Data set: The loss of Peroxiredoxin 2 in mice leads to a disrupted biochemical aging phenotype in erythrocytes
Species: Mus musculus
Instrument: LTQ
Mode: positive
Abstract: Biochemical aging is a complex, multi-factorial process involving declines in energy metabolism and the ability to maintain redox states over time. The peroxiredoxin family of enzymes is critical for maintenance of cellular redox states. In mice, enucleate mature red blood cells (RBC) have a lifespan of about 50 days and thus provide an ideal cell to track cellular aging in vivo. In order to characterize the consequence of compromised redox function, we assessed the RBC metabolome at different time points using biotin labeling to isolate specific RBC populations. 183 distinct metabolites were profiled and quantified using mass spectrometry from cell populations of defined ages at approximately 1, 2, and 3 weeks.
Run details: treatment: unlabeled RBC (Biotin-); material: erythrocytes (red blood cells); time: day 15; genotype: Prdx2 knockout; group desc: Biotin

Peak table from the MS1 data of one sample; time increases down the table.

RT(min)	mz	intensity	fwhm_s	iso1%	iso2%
4.35	539.3	9.6e3	4	-	-
4.36	537.8	3.0e4	3	-	-
4.36	361.8	1.7e4	2	-	-
4.36	532.1	1.2e4	3	-	-
4.36	544.1	1.0e4	4	-	-
4.36	779.5	1.0e4	2	-	-
4.37	448.1	2.0e4	7	46	-
4.37	552.4	3.0e4	2	-	-
4.37	557.1	1.8e4	2	50	-
4.37	247.1	1.5e4	21	-	-
4.37	346.1	9.9e3	11	-	-
4.37	483.8	9.0e3	8	-	-
4.38	248.1	2.2e4	3	-	-
4.38	504.7	1.3e4	3	-	-
4.38	431.2	9.5e3	6	-	-
4.39	411.5	2.4e4	8	-	-
4.39	322.2	9.8e3	8	-	-
4.39	453.3	9.4e3	6	-	-
4.39	149.0	6.3e4	68	-	-
4.39	571.8	2.9e4	2	28	18
4.39	567.1	2.7e4	2	-	-
4.39	273.0	2.3e4	7	-	-
4.39	561.4	1.3e4	2	-	-
4.39	568.5	1.2e4	2	41	-
4.40	547.1	1.4e4	5	-	-
4.40	567.7	9.0e3	5	-	-
4.41	232.0	4.1e4	7	-	-
4.41	411.1	2.4e4	13	-	-
4.41	237.1	1.5e4	20	-	-
4.41	978.0	1.4e4	4	-	-
4.41	575.6	1.3e4	3	-	-
4.41	582.7	1.3e4	3	-	-
4.41	433.9	1.1e4	4	-	-
4.42	382.1	5.2e4	3	33	-
4.42	177.0	4.7e4	87	-	-
4.42	582.0	3.2e4	3	-	-
4.42	586.5	2.5e4	2	-	-
4.42	387.3	2.2e4	7	-	-
4.42	388.2	1.3e4	8	-	-
4.42	902.4	1.2e4	4	-	-
4.42	338.0	3.3e4	3	-	-
4.42	329.1	2.3e4	7	-	-
4.42	281.1	2.1e4	3	-	-
4.42	274.0	1.7e4	5	-	-
4.42	343.2	1.6e4	6	-	-
4.42	253.1	1.3e4	13	-	-
4.42	321.2	1.2e4	13	-	-
4.42	366.2	9.3e3	4	-	-
4.43	596.3	3.8e4	2	-	-
4.43	222.1	2.2e4	7	-	-
4.43	410.9	2.1e4	2	-	-
4.43	598.2	1.1e4	3	-	-
4.43	345.2	1.1e4	13	-	-
4.44	259.1	1.5e4	7	-	-
4.44	434.4	9.8e3	5	-	-
4.44	514.2	9.6e3	2	-	-
4.44	408.2	9.1e3	4	-	-
4.45	611.1	3.2e4	2	-	-
4.45	952.6	2.5e4	9	-	-
4.45	616.0	1.6e4	2	57	-
4.45	411.9	1.6e4	4	-	-
4.45	465.2	9.3e3	3	-	-
4.45	605.5	9.1e3	3	-	-
4.45	426.1	6.6e4	2	31	9
4.45	612.8	1.0e4	3	-	-
4.45	466.2	1.0e4	3	-	-
4.46	626.0	3.0e4	2	-	-
4.46	431.3	1.8e4	5	-	-
4.46	474.3	1.1e4	3	-	-
4.46	461.2	1.1e4	4	-	-
4.46	620.1	9.5e3	4	-	-
4.47	504.1	2.2e4	6	-	-
4.47	857.5	1.6e4	7	-	-
4.47	505.0	1.6e4	10	39	-
4.47	332.0	1.3e4	3	-	-
4.47	635.0	9.2e3	6	-	-
4.47	370.2	9.0e3	11	-	-
4.48	192.1	3.2e4	4	-	-
4.48	249.1	1.6e4	14	-	-
4.48	296.0	1.5e4	15	-	-
4.48	486.3	1.3e4	9	-	-
4.48	485.1	1.1e4	3	-	-
4.48	265.1	1.1e4	8	-	-
4.48	635.4	1.1e4	2	-	-
4.48	456.2	1.0e4	7	-	-
4.49	220.0	4.5e4	3	-	-
4.49	640.4	1.8e4	3	22	-
4.49	655.4	1.4e4	2	-	-
4.49	488.4	1.0e4	3	-	-
4.49	534.2	9.4e3	2	-	-
4.49	634.5	9.4e3	3	-	-
4.50	230.1	3.1e4	10	-	-
4.50	496.2	2.5e4	4	-	-
4.50	495.8	1.5e4	3	-	-
4.50	328.1	1.3e4	13	-	-
4.50	409.4	1.1e4	3	-	-
4.50	497.6	1.0e4	3	-	-
4.50	403.3	9.5e3	5	-	-
4.50	651.2	9.1e3	3	-	-
4.50	420.2	4.9e4	2	29	11
4.50	507.0	3.5e4	2	23	-
4.50	425.4	2.8e4	2	-	-
4.50	284.1	1.5e4	17	-	-
4.50	252.1	1.5e4	6	-	-
4.50	404.1	1.3e4	4	-	-
4.50	660.1	9.5e3	2	-	-
4.51	484.1	2.3e4	3	-	-
4.51	115.2	1.7e4	18	-	-
4.51	317.2	1.4e4	9	-	-
4.51	376.1	1.1e4	5	-	-
4.51	506.1	9.3e3	4	-	-
4.52	503.7	2.3e4	2	-	-
4.52	504.6	2.0e4	3	-	-
4.52	670.0	1.7e4	2	-	-
4.52	519.2	1.4e4	4	-	-
4.52	483.5	1.0e4	3	-	-
4.52	511.9	3.2e4	2	15	-
4.52	518.0	2.3e4	4	-	-
4.52	411.9	2.0e4	4	-	-
4.52	412.9	1.3e4	2	-	-
4.52	521.3	1.2e4	2	-	-
4.52	498.3	1.1e4	2	-	-
4.52	555.3	8.9e3	2	43	-
4.53	399.2	3.0e4	2	36	-
4.53	304.0	2.3e4	15	-	-
4.53	514.2	2.3e4	2	-	-
4.53	684.4	1.3e4	2	71	-
4.53	293.2	1.2e4	2	-	-
4.53	348.2	1.0e4	18	-	-
4.53	575.9	9.8e3	3	-	-
4.54	236.0	4.5e4	2	-	-
4.54	214.2	3.9e4	2	-	-
4.54	270.1	3.5e4	2	-	-
4.54	699.2	2.1e4	3	-	-
4.54	272.1	1.6e4	11	-	-
4.54	532.1	1.4e4	2	56	-
4.54	533.6	1.3e4	4	-	-
4.54	322.1	1.1e4	5	-	-
4.54	113.3	1.0e4	7	-	-
4.54	129.1	5.4e4	28	-	-
4.54	235.1	2.4e4	4	-	-
4.54	530.3	1.6e4	2	-	-
4.54	522.9	1.1e4	3	-	-
4.54	998.4	9.9e3	3	-	-
4.55	540.0	3.2e4	3	-	-
4.55	543.3	1.6e4	3	-	-
4.55	307.0	1.2e4	7	-	-
4.55	527.2	1.0e4	2	-	-
4.55	385.2	1.0e4	9	-	-
4.55	714.0	9.8e3	3	-	-
4.56	299.1	2.0e4	33	-	-
4.56	262.1	1.7e4	5	-	-
4.56	343.1	1.3e4	5	-	-
4.56	344.1	1.1e4	3	-	-
4.57	551.1	4.8e4	2	34	19
4.57	384.2	1.5e4	5	-	-
4.57	546.7	1.5e4	2	-	-
4.57	554.6	1.4e4	2	-	-
4.57	336.8	1.2e4	7	-	-
4.57	309.1	1.1e4	10	-	-
4.57	550.1	1.0e4	2	-	-
4.57	231.1	6.8e4	2	-	-
4.57	210.1	6.0e4	2	-	-
4.57	208.2	4.7e4	3	-	-
4.57	269.0	4.4e4	2	-	-
4.57	267.3	2.4e4	3	-	-
4.57	433.1	1.6e4	2	-	-
4.57	238.1	1.4e4	7	-	-
4.57	432.2	1.2e4	3	-	-
4.57	953.4	1.2e4	5	-	-
4.57	409.9	1.1e4	5	-	-
4.58	561.8	2.3e4	3	-	-
4.58	283.1	1.6e4	15	-	-
4.58	565.6	1.5e4	2	-	-
4.58	813.2	1.4e4	4	-	-
4.59	233.1	5.2e4	2	-	-
4.59	473.2	4.4e4	2	38	-
4.59	386.1	3.6e4	2	-	-
4.59	244.1	1.9e4	30	-	-
4.59	531.9	1.2e4	2	-	-
4.59	558.2	1.2e4	3	-	-
4.59	460.6	1.1e4	2	-	-
4.59	563.2	1.1e4	4	-	-
4.59	557.2	1.0e4	3	-	-
4.59	559.4	9.1e3	3	-	-
4.59	389.0	6.7e4	2	-	-
4.59	391.0	6.7e4	19	27	19
4.59	536.2	4.9e4	2	30	-
4.59	286.1	1.8e4	12	-	-
4.59	328.2	1.5e4	8	-	-
4.59	310.2	1.0e4	7	-	-
4.59	505.4	9.5e3	8	-	-
4.60	584.0	5.8e4	2	-	-
4.60	388.1	3.2e4	2	-	-
4.60	325.3	2.7e4	66	-	-
4.60	288.1	2.0e4	3	-	-
4.60	575.3	2.0e4	2	-	-
4.60	576.3	1.9e4	2	42	-
4.60	327.2	1.9e4	2	-	-
4.60	579.8	1.5e4	2	-	-
4.60	374.1	1.5e4	2	-	-
4.60	574.2	1.4e4	2	-	-
4.60	372.2	1.1e4	5	-	-
4.60	547.0	9.7e3	4	-	-
4.61	578.1	1.9e4	4	-	-
4.61	312.2	1.9e4	3	-	-
4.61	695.7	1.7e4	3	-	-
4.61	397.1	1.6e4	10	-	-
4.61	306.1	1.2e4	22	-	-
4.61	276.1	1.1e4	6	-	-
4.61	347.5	1.0e4	5	-	-
4.61	880.9	4.4e4	3	-	-
4.61	256.1	3.6e4	7	-	-
4.61	733.2	1.7e4	8	-	-
4.61	341.2	9.3e3	6	-	-
4.61	345.2	9.1e3	5	-	-
4.62	332.0	6.2e4	2	-	-
4.62	314.2	4.1e4	2	-	-
4.62	330.0	3.8e4	9	-	-
4.62	333.0	2.8e4	3	-	-
4.62	315.2	2.6e4	2	-	-
4.62	194.1	2.6e4	6	-	-
4.62	410.9	2.3e4	6	-	-
4.62	431.2	2.2e4	2	-	-
4.62	884.7	2.2e4	2	-	-
4.62	407.3	1.8e4	9	-	-
4.62	598.4	1.6e4	2	-	-
4.62	335.2	1.4e4	9	-	-
4.62	334.0	1.3e4	3	-	-
4.62	340.3	1.1e4	4	-	-
4.62	339.2	1.1e4	3	-	-
4.62	476.2	9.0e3	2	-	-
4.63	956.2	6.1e4	3	-	-
4.63	606.0	4.0e4	2	35	-
4.63	336.2	2.7e4	2	-	-
4.63	337.3	1.9e4	2	-	-
4.63	418.3	1.8e4	7	-	-
4.63	766.5	1.6e4	2	-	-
4.63	321.2	1.2e4	8	-	-
4.63	368.2	1.2e4	8	-	-
4.63	266.2	1.1e4	7	-	-
4.63	373.3	1.1e4	10	-	-
4.63	601.6	1.0e4	2	-	-
4.63	414.3	9.4e3	5	-	-
4.63	342.2	9.0e3	11	-	-
4.64	617.0	4.4e4	2	-	-
4.64	207.0	3.8e4	27	-	-
4.64	261.1	3.0e4	3	-	-
4.64	440.1	2.7e4	3	-	-
4.64	246.0	2.6e4	30	-	-
4.64	825.8	2.1e4	1	-	-
4.64	419.2	2.0e4	17	-	-
4.64	612.8	1.7e4	2	-	-
4.64	441.3	1.7e4	3	-	-
4.64	291.2	9.3e3	7	-	-
4.64	628.0	6.1e4	2	-	-
4.64	394.5	4.0e4	7	-	-
4.64	352.1	2.4e4	2	-	-
4.64	251.1	2.4e4	10	-	-
4.64	313.1	2.3e4	4	-	-
4.64	870.7	2.1e4	5	-	-
4.64	772.4	1.2e4	3	-	-
4.64	277.1	1.2e4	6	-	-
4.64	885.8	1.2e4	3	-	-
4.65	813.4	2.8e4	3	-	-
4.65	673.2	1.8e4	2	-	-
4.65	346.3	1.6e4	3	-	-
4.65	295.2	1.5e4	4	-	-
4.65	816.9	1.4e4	3	-	-
4.65	840.2	1.4e4	4	-	-
4.65	462.3	1.4e4	5	-	-
4.66	524.3	3.0e4	2	-	-
4.66	484.2	1.8e4	3	-	-
4.66	434.2	1.6e4	8	-	-
4.66	504.9	1.1e4	3	-	-
4.66	476.4	9.4e3	5	-	-
4.67	852.0	5.3e4	2	-	-
4.67	914.2	3.9e4	4	-	-
4.67	188.0	3.6e4	3	-	-
4.67	532.5	3.3e4	2	45	-
4.67	895.9	3.2e4	6	-	-
4.67	863.5	3.1e4	3	-	-
4.67	989.4	3.0e4	3	-	-
4.67	411.6	2.9e4	4	-	-
4.67	669.9	2.1e4	2	-	-
4.67	260.1	2.1e4	8	-	-
4.67	743.8	1.8e4	4	65	-
4.67	257.1	1.6e4	10	-	-
4.67	303.2	1.4e4	4	-	-
4.67	708.9	1.2e4	3	-	-
4.67	285.1	1.0e4	2	-	-
4.67	322.6	9.0e3	3	-	-
4.67	984.3	5.5e4	6	-	-
4.67	803.3	5.4e4	4	-	-
4.67	241.0	5.1e4	2	-	-
4.67	749.5	5.1e4	2	-	-
4.67	853.2	4.9e4	3	-	-
4.67	958.4	3.5e4	2	-	-
4.67	931.3	2.2e4	3	-	-
4.67	292.1	2.0e4	3	-	-
4.67	258.1	1.9e4	6	-	-
4.67	934.1	1.8e4	4	-	-
4.67	398.8	9.3e3	5	-	-
4.68	952.6	6.7e4	11	-	-
4.68	672.1	5.0e4	2	-	-
4.68	859.9	4.6e4	5	-	-
4.68	245.1	4.6e4	2	-	-
4.68	661.6	4.3e4	3	49	-
4.68	239.2	3.6e4	6	-	-
4.68	779.6	3.5e4	6	75	-
4.68	848.6	3.4e4	2	-	-
4.68	240.0	3.2e4	2	-	-
4.68	242.2	3.0e4	2	-	-
4.68	925.8	2.8e4	3	-	-
4.68	282.0	2.7e4	3	-	-
4.68	281.4	1.8e4	4	-	-
4.68	263.1	1.7e4	6	-	-
4.68	973.2	1.6e4	5	-	-
4.68	243.2	1.5e4	5	-	-
4.68	982.6	1.1e4	4	-	-
4.69	865.0	6.9e4	9	-	-
4.69	550.2	6.4e4	2	-	-
4.69	786.7	5.9e4	2	-	-
4.69	879.8	5.4e4	3	-	-
4.69	939.6	4.6e4	2	-	-
4.69	970.3	4.5e4	5	-	-
4.69	875.7	4.1e4	4	45	-
4.69	703.0	3.8e4	3	-	-
4.69	867.1	3.3e4	4	-	-
4.69	843.2	3.2e4	3	-	-
4.69	824.8	2.5e4	2	-	-
4.69	729.4	1.7e4	2	-	-
4.69	774.9	1.5e4	8	-	-
4.69	409.8	1.4e4	3	-	-
4.69	298.3	1.3e4	3	-	-
4.69	345.6	1.2e4	5	-	-
4.69	403.1	1.0e4	8	-	-
4.69	733.3	5.4e4	7	30	-
4.69	983.3	5.0e4	3	-	-
4.69	868.2	4.5e4	3	-	-
4.69	558.5	3.9e4	4	-	-
4.69	858.2	3.8e4	2	-	-
4.69	930.7	3.6e4	2	-	-
4.69	965.2	3.2e4	6	-	-
4.69	973.7	2.7e4	2	-	-
4.69	928.4	2.5e4	3	-	-
4.69	412.9	2.4e4	3	-	-
4.69	917.9	2.1e4	3	-	-
4.69	691.1	1.8e4	3	-	-
4.69	924.9	1.7e4	5	-	-
4.69	404.3	1.6e4	4	-	-
4.70	684.1	5.9e4	2	-	-
4.70	694.3	5.6e4	2	-	-
4.70	809.5	5.4e4	3	-	-
4.70	696.7	4.8e4	2	41	-
4.70	685.5	4.5e4	4	-	-
4.70	991.3	4.1e4	6	-	-
4.70	920.3	3.9e4	3	-	-
4.70	860.5	3.6e4	4	-	-
4.70	688.4	2.8e4	4	58	-
4.70	948.2	2.8e4	1	-	-
4.70	745.2	2.7e4	4	-	-
4.70	552.2	1.9e4	3	-	-
4.70	343.1	1.3e4	4	-	-
4.70	560.4	1.3e4	3	-	-
4.71	900.1	6.8e4	4	-	-
4.71	904.4	6.4e4	2	-	-
4.71	813.6	5.6e4	2	-	-
4.71	942.3	5.4e4	3	-	-
4.71	846.7	5.4e4	3	-	-
4.71	702.5	4.0e4	2	38	-
4.71	861.0	3.9e4	4	-	-
4.71	965.8	3.8e4	8	-	-
4.71	778.4	3.8e4	3	-	-
4.71	278.4	3.5e4	3	-	-
4.71	730.5	3.4e4	2	-	-
4.71	315.2	3.1e4	4	-	-
4.71	845.8	2.6e4	3	-	-
4.71	690.3	1.6e4	4	-	-
4.71	573.2	1.3e4	2	-	-
4.71	344.2	1.1e4	5	-	-
4.71	920.9	1.1e4	6	-	-
4.71	963.3	6.0e4	4	-	-
4.71	806.2	5.9e4	4	-	-
4.71	858.9	5.8e4	3	-	-
4.71	861.5	5.5e4	9	-	-
4.71	777.8	4.7e4	3	-	-
4.71	876.4	4.7e4	4	-	-
4.71	568.8	4.2e4	1	-	-
4.71	815.3	4.1e4	3	-	-
4.71	842.8	4.1e4	5	-	-
4.71	902.1	3.7e4	2	-	-
4.71	685.7	2.9e4	5	-	-
4.71	773.7	2.6e4	3	-	-
4.71	219.2	2.1e4	2	-	-
4.71	419.3	1.3e4	3	-	-
4.72	899.1	6.9e4	3	-	-
4.72	576.5	6.6e4	2	-	-
4.72	716.8	5.7e4	3	-	-
4.72	718.0	5.4e4	3	-	-
